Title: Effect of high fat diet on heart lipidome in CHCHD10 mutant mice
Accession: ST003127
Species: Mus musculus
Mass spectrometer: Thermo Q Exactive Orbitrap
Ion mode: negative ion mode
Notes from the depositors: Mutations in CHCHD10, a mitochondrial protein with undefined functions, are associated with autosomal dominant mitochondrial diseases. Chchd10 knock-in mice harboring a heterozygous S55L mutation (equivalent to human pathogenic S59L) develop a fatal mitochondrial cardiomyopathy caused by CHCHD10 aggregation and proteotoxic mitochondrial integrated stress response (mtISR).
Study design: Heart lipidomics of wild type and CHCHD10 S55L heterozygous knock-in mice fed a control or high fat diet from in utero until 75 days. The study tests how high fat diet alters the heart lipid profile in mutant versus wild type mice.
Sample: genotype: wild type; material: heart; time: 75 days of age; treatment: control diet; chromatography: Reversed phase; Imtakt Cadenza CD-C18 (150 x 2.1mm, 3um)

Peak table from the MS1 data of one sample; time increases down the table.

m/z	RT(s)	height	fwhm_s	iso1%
1510.0738	1418	7.2e4	23	74
340.2037	1419	1.3e5	269	-
675.7036	1426	5.9e4	13	44
1418.1049	1431	6.9e4	11	100
902.8205	1433	7.0e4	12	61
876.8046	1433	6.6e4	13	64
1486.1673	1449	1.1e5	14	118
904.8362	1449	6.8e4	12	65
930.8522	1449	6.1e4	16	65
735.0451	1451	1.1e5	237	58
878.5939	1452	1.7e5	6	55
746.5150	1452	9.2e4	31	55
1466.9740	1465	1.0e5	268	-
932.8676	1466	5.6e4	14	58
790.5412	1504	5.2e5	5	49
766.5412	1504	3.3e5	5	49
774.5462	1504	1.7e5	5	57
854.5940	1504	1.3e5	11	52
830.5944	1504	8.3e4	5	48
879.5975	1504	8.2e4	15	82
832.6089	1504	7.7e4	5	48
804.5789	1504	7.2e4	18	50
772.5303	1504	6.0e4	5	55
850.5619	1504	5.8e4	16	-
495.1097	1515	6.0e4	131	-
396.1469	1518	1.3e5	208	-
494.1067	1521	2.2e5	151	-
424.1786	1523	9.8e4	207	-
257.8197	1523	6.1e4	125	-
271.0553	1525	1.1e5	211	-
496.1032	1530	1.1e5	147	25
1190.0652	1531	7.3e4	9	105
492.1101	1543	1.9e5	162	-
410.1627	1548	1.3e5	212	-
1258.1277	1553	1.7e5	10	103
407.1882	1576	6.3e4	147	-
379.1569	1606	8.9e4	168	-
393.1727	1607	8.4e4	152	-
231.9322	1639	2.1e5	13	-
254.0651	1640	1.0e5	201	13
367.9073	1643	8.6e4	14	16
622.8800	1643	7.2e4	5	-
554.8918	1643	7.1e4	5	-
526.0157	1643	6.9e4	7	18
306.9198	1643	6.5e4	12	-
458.0283	1643	6.4e4	10	23
595.8614	1643	6.2e4	6	-
527.8726	1643	6.0e4	7	-
663.8490	1643	5.9e4	6	-
605.8906	1644	2.9e5	9	-
537.9024	1644	2.7e5	9	8
673.8782	1644	2.2e5	7	-
469.9141	1644	1.8e5	9	-
741.8655	1644	1.7e5	7	-
809.8521	1644	1.6e5	6	-
333.9389	1644	1.5e5	10	-
578.8706	1644	1.5e5	9	-
646.8586	1644	1.4e5	7	-
401.9262	1644	1.4e5	10	-
510.8824	1644	1.4e5	7	-
714.8456	1644	1.3e5	7	-
877.8393	1644	1.0e5	7	-
442.8951	1644	7.6e4	10	-
435.8949	1644	7.4e4	11	-
945.8267	1644	7.0e4	7	-
265.9512	1644	6.9e4	12	-
594.0033	1644	6.4e4	9	-
661.9909	1644	6.1e4	9	-
571.8701	1644	6.0e4	7	-
374.9073	1644	5.6e4	10	-
724.8746	1645	6.3e5	6	13
792.8623	1645	4.1e5	7	14
860.8500	1645	2.7e5	6	14
235.9265	1645	2.1e5	7	26
249.9787	1645	1.9e5	9	-
928.8380	1645	1.8e5	6	16
439.8894	1645	1.2e5	6	-
996.8257	1645	1.2e5	5	-
507.8769	1645	1.1e5	5	-
503.8825	1645	9.9e4	9	-
757.8386	1645	9.8e4	7	-
575.8645	1645	9.6e4	6	-
643.8521	1645	9.5e4	5	-
782.8341	1645	8.8e4	10	-
706.9410	1645	8.0e4	118	45
711.8395	1645	7.9e4	5	-
371.9016	1645	7.7e4	7	-
639.8579	1645	6.7e4	6	-
1064.8135	1645	6.6e4	6	-
850.8218	1645	6.5e4	10	-
779.8264	1645	5.7e4	5	-
384.9362	1646	7.1e5	9	7
248.9609	1646	6.7e5	10	4
604.8732	1646	5.3e5	9	-
536.8854	1646	4.6e5	9	-
672.8610	1646	4.3e5	7	-
740.8484	1646	3.6e5	7	-
808.8364	1646	2.7e5	7	-
468.8977	1646	2.6e5	9	8
876.8242	1646	2.0e5	7	-
944.8120	1646	1.2e5	7	-
688.8348	1646	1.1e5	7	-
689.8517	1646	1.1e5	9	-
582.8820	1646	1.0e5	7	-
756.8219	1646	1.0e5	9	-
621.8641	1646	1.0e5	9	-
824.8099	1646	9.7e4	6	-
553.8759	1646	9.5e4	10	-
514.8944	1646	9.2e4	9	-
1012.8000	1646	9.0e4	6	68
650.8695	1646	7.4e4	6	-
446.9070	1646	7.1e4	7	-
825.8264	1646	7.1e4	7	-
396.8919	1646	6.6e4	10	-
718.8564	1646	6.6e4	5	-
960.7879	1646	6.1e4	6	73
378.9193	1646	6.0e4	12	-
387.1155	1646	5.8e4	17	-
1080.7873	1646	5.7e4	5	67
834.8486	1646	5.6e4	9	-
400.9101	1648	1.4e5	9	-
620.8470	1648	1.1e5	7	-
332.9226	1648	1.0e5	9	-
552.8594	1648	8.8e4	9	-
892.7998	1648	7.7e4	7	91
866.8014	1648	7.2e4	9	-
692.8578	1648	6.8e4	7	-
798.8121	1648	6.4e4	10	-
934.7886	1648	5.8e4	9	-
624.8698	1649	7.1e4	10	-
766.8617	1649	6.4e4	9	-
730.8320	1649	5.7e4	7	-
526.8698	1650	5.8e4	10	-
1495.9680	1650	5.7e4	16	-
790.5416	1651	6.1e5	6	47
766.5417	1651	2.7e5	6	47
804.5786	1651	2.0e5	6	50
830.5946	1651	1.5e5	6	45
832.6098	1651	1.0e5	5	52
858.5285	1651	7.0e4	6	57
778.5631	1651	6.0e4	5	50
322.9051	1651	5.9e4	11	-
826.5630	1653	5.1e5	4	47
762.5100	1653	4.1e5	5	45
878.5945	1653	3.7e5	6	62
747.5205	1653	3.3e5	5	42
746.5155	1653	2.8e5	5	-
788.5248	1653	2.8e5	5	54
854.5942	1653	2.6e5	6	50
802.5630	1653	2.2e5	5	47
852.5778	1653	2.0e5	5	56
834.5315	1653	1.6e5	6	45
774.5470	1653	1.6e5	6	46
609.5590	1653	1.5e5	5	28
575.5400	1653	1.4e5	5	-
772.5312	1653	1.3e5	5	50
581.5279	1653	1.1e5	5	46
655.5648	1653	8.7e4	5	31
861.5513	1653	7.9e4	5	-
592.5303	1653	7.8e4	5	33
683.5967	1653	7.8e4	6	34
666.6067	1653	7.5e4	6	-
638.5739	1653	7.1e4	6	49
626.5497	1653	6.7e4	5	25
850.5632	1659	5.5e5	5	53
918.5514	1659	8.8e4	7	47
876.5788	1659	6.1e4	5	52
354.0623	1665	8.3e4	23	-
346.0567	1665	7.3e4	44	-
347.0408	1669	1.2e5	66	-
850.5631	1673	1.2e5	5	52
434.8730	1718	6.3e4	54	-
414.8908	1731	5.7e4	69	-
304.9148	1738	2.7e5	62	-
476.8614	1738	5.8e4	56	9
372.9023	1743	6.2e4	61	-
242.9440	1744	6.5e4	88	-
